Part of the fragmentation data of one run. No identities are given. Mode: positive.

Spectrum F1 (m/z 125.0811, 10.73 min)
```
78.033(1295)
84.056(1648)
120.976(882)
125.083(10000)
```

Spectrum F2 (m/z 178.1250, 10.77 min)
```
101.100(909)
110.070(732)
114.960(657)
119.029(631)
119.046(1237)
161.110(707)
178.126(10000)
```

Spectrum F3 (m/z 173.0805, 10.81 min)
```
113.035(1100)
127.143(765)
130.061(1388)
173.080(10000)
```

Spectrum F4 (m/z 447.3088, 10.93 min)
```
119.090(1677)
165.093(2576)
183.042(1227)
285.820(928)
347.254(898)
445.268(1198)
445.306(1048)
445.326(1018)
445.364(1527)
447.311(10000)
```

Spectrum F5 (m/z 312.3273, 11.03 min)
```
84.076(632)
88.076(1313)
107.080(584)
121.103(949)
156.962(681)
265.260(706)
269.955(730)
270.282(1216)
310.309(681)
312.331(10000)
```

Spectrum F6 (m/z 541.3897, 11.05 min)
```
219.144(606)
260.134(579)
275.191(648)
290.191(565)
318.227(799)
503.418(840)
525.391(675)
539.278(620)
539.373(2878)
541.389(10000)
```

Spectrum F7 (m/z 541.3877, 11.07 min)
```
191.105(441)
282.279(527)
290.189(681)
309.227(364)
327.207(355)
421.894(374)
504.410(374)
523.365(432)
539.377(2072)
541.385(10000)
```

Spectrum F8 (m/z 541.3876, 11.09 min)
```
93.062(555)
163.074(701)
233.126(914)
259.878(555)
521.365(685)
538.283(587)
538.423(1044)
539.243(620)
539.373(3052)
541.383(10000)
```

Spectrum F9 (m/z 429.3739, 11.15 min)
```
81.068(574)
117.093(541)
120.083(1262)
131.089(541)
134.016(607)
163.079(1033)
165.091(10000)
166.097(2852)
221.157(640)
289.221(688)
```

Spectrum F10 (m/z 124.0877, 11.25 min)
```
123.055(316)
123.090(1361)
124.041(8198)
124.089(10000)
```

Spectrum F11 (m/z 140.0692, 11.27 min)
```
135.951(732)
140.071(10000)
```

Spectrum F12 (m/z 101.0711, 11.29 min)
```
83.083(577)
101.072(10000)
```

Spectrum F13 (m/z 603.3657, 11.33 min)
```
219.138(341)
463.259(332)
561.468(358)
600.439(655)
601.291(480)
601.361(541)
601.401(995)
601.456(663)
601.490(742)
603.368(10000)
```

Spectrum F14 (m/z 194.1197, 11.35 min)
```
110.975(759)
120.081(665)
135.046(2913)
136.045(696)
147.109(475)
155.128(443)
176.143(918)
176.982(823)
194.121(10000)
```

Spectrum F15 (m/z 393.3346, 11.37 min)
```
136.051(598)
163.122(649)
177.091(675)
317.242(675)
339.973(649)
346.396(909)
356.299(675)
391.240(598)
391.359(598)
393.334(10000)
```

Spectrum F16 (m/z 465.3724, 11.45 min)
```
155.010(490)
157.010(621)
177.003(490)
224.037(546)
243.210(546)
279.238(490)
374.717(640)
417.377(546)
436.415(471)
465.372(10000)
```

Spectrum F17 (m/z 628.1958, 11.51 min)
```
223.066(7856)
225.045(8726)
226.044(3855)
281.052(2837)
285.013(4727)
299.065(5674)
355.072(9092)
359.028(3127)
371.101(10000)
445.126(2981)
```

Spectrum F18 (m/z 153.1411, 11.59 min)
```
126.065(609)
136.063(641)
153.141(10000)
```

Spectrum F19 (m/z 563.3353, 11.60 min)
```
137.139(468)
139.152(454)
142.986(497)
165.168(468)
174.110(454)
543.476(482)
560.405(667)
561.414(1220)
561.477(1348)
563.334(10000)
```

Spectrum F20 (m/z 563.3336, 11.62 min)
```
171.114(931)
198.127(668)
543.474(992)
560.409(1437)
560.482(749)
561.349(1478)
561.404(3098)
561.448(1578)
561.484(1235)
563.335(10000)
```

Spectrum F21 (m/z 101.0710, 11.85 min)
```
100.077(2075)
100.943(598)
101.071(10000)
101.197(598)
```

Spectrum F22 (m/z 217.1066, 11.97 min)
```
80.948(1797)
151.946(610)
153.947(1085)
160.032(746)
168.045(644)
174.963(847)
209.943(678)
217.106(10000)
```

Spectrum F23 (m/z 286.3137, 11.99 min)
```
86.108(792)
187.153(821)
210.880(1115)
230.870(792)
261.899(2551)
262.896(821)
265.888(880)
279.908(1730)
284.292(997)
286.316(10000)
```

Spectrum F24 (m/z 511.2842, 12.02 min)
```
142.939(10000)
160.953(2532)
163.149(682)
183.180(592)
196.070(862)
217.158(592)
413.280(700)
508.378(664)
509.320(7271)
511.284(2316)
```

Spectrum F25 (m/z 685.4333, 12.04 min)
```
111.120(621)
184.072(904)
203.152(659)
346.127(697)
641.207(753)
647.480(753)
683.410(678)
683.494(2053)
683.563(998)
685.436(10000)
```

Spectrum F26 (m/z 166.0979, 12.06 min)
```
97.075(672)
107.049(645)
108.061(952)
120.086(728)
124.088(1932)
125.082(1932)
166.099(10000)
```

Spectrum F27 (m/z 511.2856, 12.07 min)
```
104.109(446)
142.940(10000)
160.949(1428)
189.132(642)
284.297(485)
508.409(498)
508.562(708)
509.326(1101)
509.539(498)
511.288(1940)
```

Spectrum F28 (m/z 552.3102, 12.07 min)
```
142.939(10000)
189.172(674)
408.758(517)
414.800(549)
509.297(517)
511.284(4875)
516.485(564)
529.292(627)
549.369(768)
550.636(1191)
```

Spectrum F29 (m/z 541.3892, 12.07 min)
```
95.086(769)
220.185(813)
243.216(1011)
497.384(769)
538.322(1099)
538.407(1472)
539.366(835)
539.410(857)
539.523(1187)
541.387(10000)
```

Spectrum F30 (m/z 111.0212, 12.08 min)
```
78.999(1512)
88.005(9902)
89.001(1171)
97.010(10000)
100.012(2390)
102.012(1171)
106.014(9219)
108.012(1951)
```

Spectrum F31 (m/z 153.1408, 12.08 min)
```
108.076(635)
153.139(10000)
```

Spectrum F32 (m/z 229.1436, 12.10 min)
```
129.972(540)
145.953(676)
157.076(703)
159.099(730)
163.966(1243)
181.980(405)
182.156(568)
185.138(757)
202.895(649)
229.142(10000)
```

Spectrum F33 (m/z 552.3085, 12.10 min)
```
142.939(8066)
365.189(901)
509.316(944)
511.284(10000)
512.286(1180)
513.304(1202)
529.292(1696)
549.382(923)
549.444(1395)
550.633(1052)
```

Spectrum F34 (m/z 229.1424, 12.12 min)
```
90.974(627)
158.123(975)
163.969(1603)
185.886(1115)
186.976(801)
189.091(871)
204.950(975)
229.145(10000)
```

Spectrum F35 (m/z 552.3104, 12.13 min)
```
84.041(1023)
142.940(10000)
160.950(741)
219.169(617)
509.324(1023)
511.282(2964)
512.290(1641)
529.298(1323)
549.388(847)
550.386(970)
```

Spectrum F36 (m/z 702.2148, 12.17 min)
```
223.066(6069)
225.044(4011)
285.012(3167)
299.065(5674)
355.073(10000)
359.030(5752)
371.103(4961)
372.105(4829)
429.090(4724)
445.121(5962)
```

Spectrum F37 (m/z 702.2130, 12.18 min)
```
223.064(5869)
225.043(4150)
285.011(4495)
297.086(3484)
299.063(5439)
355.075(6152)
371.100(10000)
372.107(3569)
429.089(4861)
445.123(6880)
```

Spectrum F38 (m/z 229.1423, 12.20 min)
```
148.088(2108)
149.068(762)
150.067(807)
163.965(1076)
172.088(493)
182.191(852)
229.141(10000)
```

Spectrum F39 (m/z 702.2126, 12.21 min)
```
223.065(6689)
299.062(2301)
355.071(6992)
359.032(5767)
371.104(10000)
372.103(4448)
373.103(2239)
429.091(2729)
445.118(5000)
447.118(3281)
```

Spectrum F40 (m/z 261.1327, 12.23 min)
```
201.110(562)
216.146(1124)
236.900(1004)
261.135(10000)
```

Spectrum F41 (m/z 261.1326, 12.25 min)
```
193.143(7404)
215.126(7775)
239.170(10000)
244.103(8147)
259.290(4073)
```

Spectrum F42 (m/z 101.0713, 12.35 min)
```
100.077(1731)
100.111(368)
100.165(387)
100.387(608)
101.072(10000)
```

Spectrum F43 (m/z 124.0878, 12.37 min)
```
122.024(117)
124.088(10000)
```

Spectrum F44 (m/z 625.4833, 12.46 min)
```
223.066(884)
330.259(1080)
382.221(727)
446.154(727)
475.999(1100)
609.471(806)
622.019(1218)
622.477(1493)
623.459(2573)
625.475(10000)
```

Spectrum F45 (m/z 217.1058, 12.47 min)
```
135.926(388)
147.016(466)
176.958(751)
217.108(10000)
```

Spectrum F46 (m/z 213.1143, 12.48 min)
```
130.086(1020)
170.183(745)
213.114(10000)
```

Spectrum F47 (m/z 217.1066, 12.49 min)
```
90.977(647)
148.933(1036)
151.944(2039)
161.060(745)
163.101(809)
180.107(583)
194.962(971)
207.849(615)
217.104(10000)
```

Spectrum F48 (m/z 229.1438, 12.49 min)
```
100.037(1036)
145.955(1036)
148.087(803)
171.092(1036)
184.885(881)
186.988(907)
206.994(466)
211.128(751)
229.143(10000)
```

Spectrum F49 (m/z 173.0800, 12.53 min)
```
128.110(1844)
130.060(1407)
131.084(1116)
146.058(534)
151.944(1019)
155.071(1165)
173.082(10000)
```

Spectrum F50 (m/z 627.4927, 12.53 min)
```
247.171(457)
317.247(448)
318.226(492)
346.252(483)
609.486(1281)
610.492(457)
624.467(1003)
625.404(1199)
625.480(9756)
627.496(10000)
```

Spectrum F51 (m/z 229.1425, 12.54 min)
```
119.970(952)
149.072(863)
160.975(625)
166.983(506)
184.877(1042)
184.998(476)
204.958(655)
211.125(536)
229.141(10000)
```

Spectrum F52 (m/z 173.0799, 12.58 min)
```
127.087(516)
130.063(1604)
173.081(10000)
```

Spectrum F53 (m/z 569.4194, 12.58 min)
```
164.925(2037)
191.103(851)
233.119(679)
291.195(633)
412.261(449)
435.303(460)
510.349(449)
567.521(483)
567.893(472)
569.420(10000)
```

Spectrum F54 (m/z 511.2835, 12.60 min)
```
142.940(10000)
144.938(285)
160.950(861)
508.328(250)
508.583(378)
509.547(210)
511.289(2235)
```

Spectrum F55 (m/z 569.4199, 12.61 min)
```
142.940(535)
164.925(3022)
200.899(1930)
290.189(651)
312.328(512)
496.382(512)
553.447(523)
567.443(640)
567.502(640)
569.420(10000)
```

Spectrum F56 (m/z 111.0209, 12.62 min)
```
88.005(7134)
96.920(2133)
97.011(10000)
98.002(956)
100.010(2059)
106.018(7866)
```

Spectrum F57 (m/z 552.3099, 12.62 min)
```
142.938(10000)
144.930(511)
511.282(5674)
512.283(2559)
513.281(1047)
529.285(779)
531.291(487)
549.417(695)
549.458(706)
550.618(963)
```

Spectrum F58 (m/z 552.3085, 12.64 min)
```
119.087(450)
142.940(10000)
160.947(496)
313.285(417)
511.284(4797)
512.295(1881)
513.286(709)
514.296(642)
529.287(687)
550.629(529)
```

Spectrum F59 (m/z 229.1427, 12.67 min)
```
119.974(387)
144.992(532)
145.949(677)
148.094(435)
150.072(355)
168.068(710)
186.980(742)
187.983(419)
189.111(371)
229.141(10000)
```

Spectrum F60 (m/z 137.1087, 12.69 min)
```
109.075(552)
111.089(974)
113.009(812)
116.970(617)
121.074(844)
137.109(10000)
```

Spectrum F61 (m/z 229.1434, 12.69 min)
```
118.965(783)
119.979(542)
121.077(783)
130.084(1024)
149.080(663)
163.956(964)
184.891(482)
188.079(783)
191.115(1144)
229.141(10000)
```

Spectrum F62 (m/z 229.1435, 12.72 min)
```
145.950(801)
149.084(871)
161.001(1046)
162.989(1080)
168.043(941)
181.975(1011)
186.978(627)
189.114(801)
211.116(801)
229.143(10000)
```

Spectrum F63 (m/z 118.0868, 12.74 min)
```
104.943(753)
118.087(10000)
```

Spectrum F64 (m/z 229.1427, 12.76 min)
```
90.976(625)
145.953(428)
173.083(789)
182.118(757)
188.087(1151)
189.118(592)
190.100(691)
202.898(526)
229.140(10000)
```

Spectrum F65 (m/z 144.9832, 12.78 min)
```
121.967(10000)
122.972(645)
123.963(1478)
131.963(2795)
144.982(5029)
```

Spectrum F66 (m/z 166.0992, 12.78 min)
```
84.046(838)
95.076(838)
110.073(730)
120.080(1460)
124.086(2081)
125.103(811)
148.094(1703)
166.097(10000)
```

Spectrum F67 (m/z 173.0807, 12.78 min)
```
130.060(1471)
151.941(686)
173.082(10000)
```

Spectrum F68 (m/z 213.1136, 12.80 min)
```
126.973(789)
130.059(639)
130.085(1053)
170.196(714)
174.076(526)
192.076(489)
213.117(10000)
```

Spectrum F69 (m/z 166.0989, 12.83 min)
```
107.062(858)
124.086(3833)
125.071(1099)
126.082(670)
138.088(831)
148.089(322)
149.084(617)
166.098(10000)
```

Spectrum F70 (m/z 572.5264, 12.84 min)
```
164.918(4155)
282.279(2888)
300.288(1432)
536.519(1666)
554.510(3076)
555.525(2793)
569.408(2136)
569.433(2347)
570.428(2441)
572.521(10000)
```

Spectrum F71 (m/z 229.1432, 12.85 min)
```
86.975(1097)
123.117(903)
148.091(1064)
149.072(774)
178.960(806)
184.960(806)
187.049(936)
187.121(774)
190.103(936)
229.143(10000)
```

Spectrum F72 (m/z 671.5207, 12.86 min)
```
124.088(1022)
199.120(586)
207.006(536)
263.159(620)
369.357(620)
668.484(586)
669.412(1373)
669.502(4673)
669.981(1139)
671.522(10000)
```

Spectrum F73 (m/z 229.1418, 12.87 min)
```
90.975(648)
119.974(424)
129.973(449)
144.981(399)
145.947(424)
149.076(1696)
163.965(449)
184.884(499)
190.106(648)
229.145(10000)
```

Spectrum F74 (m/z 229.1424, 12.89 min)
```
117.061(596)
145.955(1042)
147.079(532)
149.077(425)
162.998(766)
163.973(553)
172.099(745)
179.066(383)
184.891(404)
229.142(10000)
```

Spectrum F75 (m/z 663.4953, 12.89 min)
```
334.235(1123)
421.274(719)
523.408(807)
576.451(1281)
627.431(1176)
659.523(807)
660.522(1685)
661.419(684)
661.536(1578)
663.492(10000)
```

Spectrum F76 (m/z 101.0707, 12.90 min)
```
82.065(789)
101.071(10000)
```

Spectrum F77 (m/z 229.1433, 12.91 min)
```
90.967(902)
129.974(977)
147.085(1316)
147.122(940)
162.058(977)
184.889(1053)
186.982(1504)
187.983(902)
212.117(1090)
229.145(10000)
```

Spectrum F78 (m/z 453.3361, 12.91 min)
```
89.059(704)
101.069(614)
172.121(568)
187.039(2842)
187.231(545)
216.877(500)
237.043(477)
318.239(773)
367.190(568)
453.332(10000)
```

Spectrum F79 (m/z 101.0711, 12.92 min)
```
88.506(398)
101.071(10000)
```

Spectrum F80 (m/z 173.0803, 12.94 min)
```
116.059(662)
128.106(662)
130.062(1838)
157.026(1030)
173.082(10000)
```

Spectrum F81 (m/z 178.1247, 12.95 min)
```
137.103(851)
159.071(608)
178.126(10000)
```

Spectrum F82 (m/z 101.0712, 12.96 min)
```
100.079(3359)
100.097(469)
100.509(449)
101.071(10000)
```

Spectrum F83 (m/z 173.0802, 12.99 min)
```
128.109(1063)
130.060(2205)
130.124(1260)
133.939(1063)
147.092(591)
148.085(1063)
151.944(906)
173.079(10000)
```

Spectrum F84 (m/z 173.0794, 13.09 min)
```
106.066(492)
130.069(596)
156.136(596)
173.080(10000)
```

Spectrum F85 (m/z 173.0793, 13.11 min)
```
92.906(457)
130.060(558)
147.097(457)
151.943(381)
173.077(10000)
```

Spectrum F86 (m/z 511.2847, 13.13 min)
```
109.102(445)
142.939(10000)
160.956(920)
264.265(431)
395.281(517)
492.477(575)
493.483(575)
509.338(690)
509.558(646)
511.281(3577)
```

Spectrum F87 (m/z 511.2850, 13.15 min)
```
114.107(525)
142.941(10000)
144.933(570)
160.951(1080)
236.238(765)
270.043(585)
508.483(1245)
508.538(555)
509.347(585)
511.292(2069)
```

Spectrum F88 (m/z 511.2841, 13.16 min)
```
142.914(334)
142.939(10000)
160.951(836)
255.297(399)
268.305(450)
282.318(488)
356.401(475)
492.471(1016)
509.224(347)
511.279(2583)
```

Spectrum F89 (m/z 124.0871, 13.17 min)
```
84.042(120)
124.087(10000)
```

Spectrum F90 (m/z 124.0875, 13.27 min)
```
123.075(495)
123.093(2334)
123.970(325)
124.040(4358)
124.088(10000)
```

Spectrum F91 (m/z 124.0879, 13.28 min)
```
116.965(253)
124.089(10000)
```

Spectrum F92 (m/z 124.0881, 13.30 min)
```
83.062(435)
124.088(10000)
```

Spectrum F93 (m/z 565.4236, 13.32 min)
```
173.097(3040)
258.160(3628)
262.257(2686)
264.269(7051)
282.279(4395)
330.252(4778)
544.512(4661)
545.516(3303)
546.511(2389)
565.421(10000)
```

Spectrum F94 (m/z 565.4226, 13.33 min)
```
173.092(2118)
258.162(2118)
264.273(5151)
281.302(2009)
282.279(3101)
310.311(2947)
330.255(1833)
544.506(1855)
562.499(1594)
565.422(10000)
```

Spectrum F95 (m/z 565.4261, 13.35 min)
```
173.098(1840)
258.164(3491)
264.269(3704)
265.276(1698)
282.278(2571)
283.279(2123)
310.312(1910)
330.257(3184)
544.513(3066)
565.425(10000)
```

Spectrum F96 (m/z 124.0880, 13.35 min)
```
123.057(287)
123.092(1508)
124.040(2751)
124.087(10000)
```

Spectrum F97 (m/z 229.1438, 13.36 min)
```
146.099(488)
148.087(640)
162.998(945)
163.969(1525)
186.948(854)
203.090(579)
229.144(10000)
```

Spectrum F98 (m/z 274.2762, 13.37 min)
```
107.966(626)
190.096(525)
204.983(566)
214.097(808)
232.156(505)
232.179(485)
254.244(485)
257.110(525)
259.187(525)
274.274(10000)
```

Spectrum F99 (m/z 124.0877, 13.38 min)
```
116.973(209)
124.088(10000)
```

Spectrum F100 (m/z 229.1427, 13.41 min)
```
84.080(652)
90.975(1180)
119.976(901)
132.128(963)
133.104(931)
159.976(870)
162.038(994)
163.966(931)
168.985(807)
229.143(10000)
```

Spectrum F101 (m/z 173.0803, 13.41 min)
```
130.058(659)
131.064(539)
169.952(808)
173.079(10000)
```

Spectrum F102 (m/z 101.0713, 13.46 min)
```
96.552(366)
101.072(10000)
```

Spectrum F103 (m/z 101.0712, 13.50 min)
```
89.120(350)
101.071(10000)
```

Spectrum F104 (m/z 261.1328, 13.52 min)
```
105.069(809)
152.120(979)
211.910(1362)
219.109(1107)
219.157(1064)
233.905(1447)
236.841(681)
246.232(553)
261.135(10000)
```

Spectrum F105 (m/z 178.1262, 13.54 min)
```
119.054(2212)
133.029(394)
148.097(637)
155.938(1000)
178.124(10000)
```

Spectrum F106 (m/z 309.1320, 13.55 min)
```
90.976(1740)
121.102(1423)
166.060(988)
175.035(1107)
244.024(988)
268.124(1305)
288.107(988)
307.082(988)
307.235(1226)
309.131(10000)
```

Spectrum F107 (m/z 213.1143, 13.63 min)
```
98.060(1628)
130.087(10000)
131.092(3838)
133.031(2558)
170.131(2442)
170.197(4534)
172.221(1395)
195.087(2558)
```

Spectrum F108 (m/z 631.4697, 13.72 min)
```
174.064(833)
226.947(599)
261.236(614)
324.207(4036)
628.493(1448)
628.745(980)
629.430(833)
629.466(1024)
629.514(3362)
631.470(10000)
```

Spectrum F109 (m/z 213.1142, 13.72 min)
```
130.067(1031)
157.002(1121)
213.115(10000)
```

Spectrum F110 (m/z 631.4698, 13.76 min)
```
267.136(906)
324.211(2028)
560.504(1087)
561.503(600)
613.519(555)
628.744(646)
629.445(872)
629.509(2524)
629.561(532)
631.467(10000)
```

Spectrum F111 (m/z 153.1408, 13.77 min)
```
125.106(777)
153.141(10000)
```

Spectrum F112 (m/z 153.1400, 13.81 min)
```
139.051(525)
153.141(10000)
```

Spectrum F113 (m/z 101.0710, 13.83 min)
```
84.643(757)
101.070(10000)
```

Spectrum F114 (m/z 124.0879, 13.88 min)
```
123.037(125)
123.053(233)
123.091(1357)
123.963(446)
124.039(1021)
124.088(10000)
```

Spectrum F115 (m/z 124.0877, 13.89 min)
```
82.945(93)
124.088(10000)
```

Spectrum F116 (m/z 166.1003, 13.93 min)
```
85.058(798)
110.051(613)
120.081(1350)
124.089(2607)
125.087(1043)
126.065(522)
126.097(828)
148.089(1902)
151.008(706)
166.098(10000)
```

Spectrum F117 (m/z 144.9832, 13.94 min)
```
104.047(703)
117.979(554)
118.970(919)
121.966(10000)
123.972(811)
127.975(311)
131.962(1162)
132.965(351)
144.982(9380)
```

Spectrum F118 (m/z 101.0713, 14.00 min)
```
91.005(688)
101.071(10000)
```

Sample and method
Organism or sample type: Mus musculus
Acquired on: maXis
This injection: extract: ethanol-water (9:1); method: reverse phase C18, ESI positive, maXis Impact HD; material: feces; time: 6 months; strain: C57Bl/6; antibiotics: none; health: NASH, obese, no b or t cells; treatment: high-fat diet
Study: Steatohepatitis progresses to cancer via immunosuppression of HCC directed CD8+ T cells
